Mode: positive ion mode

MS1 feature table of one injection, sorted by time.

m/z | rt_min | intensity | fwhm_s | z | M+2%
145.954 | 16.39 | 6.1e0 | 10 | - | -
102.507 | 16.39 | 3.0e0 | 17 | - | -
111.019 | 16.41 | 1.9e1 | 10 | - | -
136.023 | 16.41 | 9.1e0 | 13 | - | -
108.907 | 16.43 | 1.4e1 | 9 | - | -
182.963 | 16.43 | 7.1e0 | 5 | - | -
223.990 | 16.43 | 4.3e0 | 9 | - | -
452.376 | 16.44 | 4.1e0 | 10 | - | -
100.867 | 16.44 | 2.0e0 | 10 | - | -
182.191 | 16.46 | 4.6e0 | 8 | - | -
105.962 | 16.48 | 6.1e0 | 3 | - | -
205.084 | 16.48 | 4.1e0 | 13 | - | -
338.350 | 16.49 | 1.6e1 | 9 | - | -
195.121 | 16.49 | 9.1e0 | 14 | - | -
136.025 | 16.49 | 8.1e0 | 9 | - | -
271.276 | 16.49 | 8.1e0 | 8 | - | -
102.012 | 16.49 | 3.0e0 | 7 | - | -
174.120 | 16.49 | 3.0e0 | 7 | - | -
143.960 | 16.51 | 1.6e1 | 14 | - | -
115.967 | 16.51 | 9.1e0 | 4 | - | -
102.126 | 16.53 | 1.5e1 | 32 | - | -
207.164 | 16.55 | 6.1e0 | 13 | - | -
108.079 | 16.55 | 4.1e0 | 12 | - | -
103.957 | 16.56 | 1.8e1 | 29 | - | -
117.962 | 16.58 | 2.0e0 | 8 | - | -
101.966 | 16.60 | 6.1e0 | 8 | - | -
245.879 | 16.60 | 4.1e0 | 14 | - | -
149.935 | 16.63 | 1.9e1 | 11 | - | -
228.192 | 16.63 | 1.0e1 | 7 | - | -
122.097 | 16.63 | 5.1e0 | 7 | - | -
190.961 | 16.63 | 4.1e0 | 8 | - | -
141.005 | 16.65 | 3.0e0 | 9 | - | -
392.283 | 16.66 | 2.1e1 | 10 | - | -
124.092 | 16.68 | 4.7e0 | 6 | - | -
149.023 | 16.70 | 1.4e1 | 7 | - | -
245.879 | 16.70 | 4.1e0 | 14 | - | -
291.255 | 16.78 | 2.0e0 | 6 | - | -
102.073 | 16.82 | 1.7e1 | 14 | - | -
396.330 | 16.83 | 3.0e0 | 6 | - | -
124.089 | 16.87 | 7.1e0 | 15 | - | -
271.267 | 16.87 | 2.0e0 | 7 | - | -
108.081 | 16.89 | 4.1e0 | 7 | - | -
108.907 | 16.90 | 6.1e0 | 14 | - | -
234.966 | 16.92 | 5.1e0 | 8 | - | -
112.091 | 16.94 | 7.1e0 | 7 | - | -
211.173 | 17.00 | 7.1e0 | 7 | - | -
208.167 | 17.04 | 6.1e0 | 4 | - | -
105.956 | 17.06 | 1.2e1 | 11 | - | -
167.111 | 17.06 | 7.1e0 | 12 | - | -
102.069 | 17.11 | 9.9e0 | 7 | - | -
112.088 | 17.11 | 8.1e0 | 3 | - | -
111.093 | 17.11 | 3.0e0 | 10 | - | -
140.995 | 17.11 | 2.0e0 | 18 | - | -
103.959 | 17.14 | 1.9e1 | 9 | - | -
106.908 | 17.14 | 5.1e0 | 11 | - | -
199.184 | 17.16 | 5.1e0 | 7 | - | -
124.084 | 17.19 | 6.1e0 | 8 | - | -
103.091 | 17.19 | 6.1e0 | 11 | - | -
111.021 | 17.19 | 4.1e0 | 13 | - | -
145.960 | 17.23 | 5.1e0 | 7 | - | -
391.291 | 17.29 | 7.8e0 | 8 | - | -
281.243 | 17.29 | 2.0e0 | 8 | - | -
140.995 | 17.31 | 2.0e0 | 18 | - | -
103.958 | 17.33 | 1.4e1 | 6 | - | -
170.099 | 17.33 | 7.4e0 | 9 | - | -
105.954 | 17.33 | 6.1e0 | 6 | - | -
147.933 | 17.36 | 1.7e1 | 11 | - | -
440.347 | 17.36 | 6.4e0 | 9 | - | -
108.078 | 17.36 | 4.1e0 | 7 | - | -
226.171 | 17.36 | 3.0e0 | 7 | - | -
120.062 | 17.38 | 3.0e0 | 9 | - | -
199.189 | 17.40 | 4.1e0 | 8 | - | -
144.984 | 17.41 | 1.5e1 | 20 | - | -
106.911 | 17.41 | 9.1e0 | 12 | - | -
124.090 | 17.43 | 7.8e0 | 21 | - | -
195.122 | 17.51 | 5.1e0 | 7 | - | -
199.177 | 17.51 | 4.1e0 | 8 | - | -
684.208 | 17.53 | 1.7e1 | 6 | - | -
105.955 | 17.55 | 4.1e0 | 11 | - | -
112.113 | 17.60 | 7.3e0 | 7 | - | -
116.106 | 17.60 | 5.1e0 | 8 | - | -
114.090 | 17.62 | 3.0e0 | 10 | - | -
111.088 | 17.63 | 6.0e0 | 6 | - | -
103.089 | 17.63 | 5.1e0 | 8 | - | -
684.208 | 17.67 | 4.1e0 | 6 | - | -
658.524 | 17.68 | 5.1e0 | 7 | - | -
158.156 | 17.70 | 4.3e0 | 8 | - | -
234.964 | 17.72 | 1.4e1 | 7 | - | -
326.883 | 17.72 | 1.1e1 | 8 | - | -
698.228 | 17.72 | 7.1e0 | 3 | - | -
264.934 | 17.72 | 7.1e0 | 7 | - | -
658.524 | 17.74 | 5.1e0 | 7 | - | -
445.316 | 17.75 | 1.2e1 | 9 | - | -
610.184 | 17.75 | 8.1e0 | 5 | - | -
705.140 | 17.75 | 4.1e0 | 9 | - | -
149.992 | 17.85 | 2.0e1 | 9 | - | -
529.698 | 17.91 | 1.5e1 | 6 | - | -
127.964 | 17.91 | 1.2e1 | 8 | - | -
176.973 | 17.92 | 2.0e1 | 7 | - | -
127.459 | 17.92 | 1.7e1 | 7 | - | -
